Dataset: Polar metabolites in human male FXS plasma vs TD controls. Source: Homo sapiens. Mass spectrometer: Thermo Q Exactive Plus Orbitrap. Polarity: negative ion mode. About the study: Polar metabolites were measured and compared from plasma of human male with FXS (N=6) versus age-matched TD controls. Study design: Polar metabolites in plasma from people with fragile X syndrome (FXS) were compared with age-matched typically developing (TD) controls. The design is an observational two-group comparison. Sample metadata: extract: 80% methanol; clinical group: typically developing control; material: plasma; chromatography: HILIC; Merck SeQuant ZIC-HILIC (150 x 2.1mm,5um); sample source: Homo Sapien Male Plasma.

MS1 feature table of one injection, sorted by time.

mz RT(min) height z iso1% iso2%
84.950 4.53 5.3e5 - - -
208.976 4.53 3.1e5 - - -
76.003 4.53 2.4e5 - - -
167.045 4.53 2.1e5 - - -
150.055 4.53 1.3e5 - - -
179.034 4.53 7.3e4 - - -
154.086 4.58 8.8e4 - - -
307.112 4.60 5.1e5 - - -
127.050 4.60 4.9e5 - - -
188.057 4.60 2.6e5 - - -
229.134 4.60 1.2e5 1 13 -
215.056 4.60 8.2e4 - - -
215.104 4.60 7.6e4 - - -
258.100 4.60 7.2e4 - - -
228.126 4.60 7.1e4 - - -
171.040 4.63 5.4e5 - - -
103.998 4.63 1.1e5 - - -
94.982 4.63 9.6e4 - - -
287.060 4.63 8.6e4 - - -
166.017 4.65 8.4e5 - - -
171.077 4.65 4.9e5 - - -
130.050 4.65 3.7e5 - - -
230.104 4.65 1.6e5 - - -
255.100 4.65 1.5e5 - - -
113.047 4.65 1.3e5 - - -
218.068 4.65 1.1e5 - - -
308.116 4.65 1.1e5 1 17 -
253.084 4.65 1.1e5 - - -
267.100 4.65 9.3e4 - - -
139.003 4.65 8.9e4 - - -
282.111 4.65 8.4e4 - - -
231.100 4.65 8.3e4 - - -
278.116 4.65 7.6e4 - - -
268.095 4.65 7.2e4 - - -
169.061 4.65 7.2e4 - - -
107.049 4.65 7.2e4 - - -
242.068 4.65 7.1e4 - - -
121.028 4.67 4.2e5 - - -
213.089 4.67 3.9e5 - - -
214.073 4.67 3.1e5 - - -
203.067 4.67 2.8e5 - - -
189.041 4.67 1.3e5 - - -
209.056 4.67 1.3e5 - - -
165.066 4.67 8.5e4 - - -
144.019 4.67 7.8e4 - - -
355.016 4.68 1.2e5 1 11 -
210.078 4.70 3.8e5 - - -
190.073 4.70 3.3e5 - - -
119.060 4.70 2.5e5 - - -
158.035 4.70 1.9e5 - - -
163.039 4.70 1.6e5 - - -
164.057 4.70 1.1e5 - - -
249.089 4.70 1.0e5 - - -
266.116 4.70 9.5e4 - - -
257.116 4.70 9.2e4 - - -
269.116 4.70 8.4e4 - - -
264.100 4.70 8.3e4 - - -
190.017 4.70 7.8e4 - - -
192.077 4.70 7.7e4 - - -
156.066 4.70 7.6e4 - - -
296.127 4.70 7.0e4 - - -
184.062 4.72 3.2e5 - - -
203.057 4.72 1.3e5 - - -
149.054 4.72 9.5e4 - - -
227.068 4.72 8.4e4 - - -
259.095 4.72 8.0e4 - - -
197.057 4.72 7.1e4 - - -
186.078 4.75 7.8e5 - - -
147.067 4.75 7.4e5 - - -
175.062 4.75 6.1e5 - - -
189.077 4.75 5.6e5 - - -
162.066 4.75 5.5e5 - - -
146.071 4.75 4.8e5 - - -
187.062 4.75 4.1e5 - - -
146.035 4.75 4.1e5 - - -
425.121 4.75 4.0e5 1 21 4
202.073 4.75 3.9e5 - - -
160.051 4.75 3.8e5 - - -
133.040 4.75 3.5e5 - - -
119.024 4.75 3.4e5 - - -
196.028 4.75 3.0e5 - - -
116.024 4.75 3.0e5 - - -
161.082 4.75 2.6e5 - - -
89.013 4.75 2.6e5 - - -
196.062 4.75 2.4e5 - - -
174.066 4.75 2.3e5 - - -
120.019 4.75 2.2e5 - - -
76.003 4.75 2.2e5 - - -
191.057 4.75 2.2e5 - - -
162.078 4.75 2.1e5 - - -
158.071 4.75 2.0e5 - - -
211.073 4.75 1.9e5 - - -
176.046 4.75 1.8e5 - - -
147.030 4.75 1.7e5 - - -
176.057 4.75 1.5e5 - - -
188.093 4.75 1.5e5 - - -
201.089 4.75 1.5e5 - - -
140.045 4.75 1.5e5 - - -
149.035 4.75 1.3e5 - - -
122.071 4.75 1.2e5 - - -
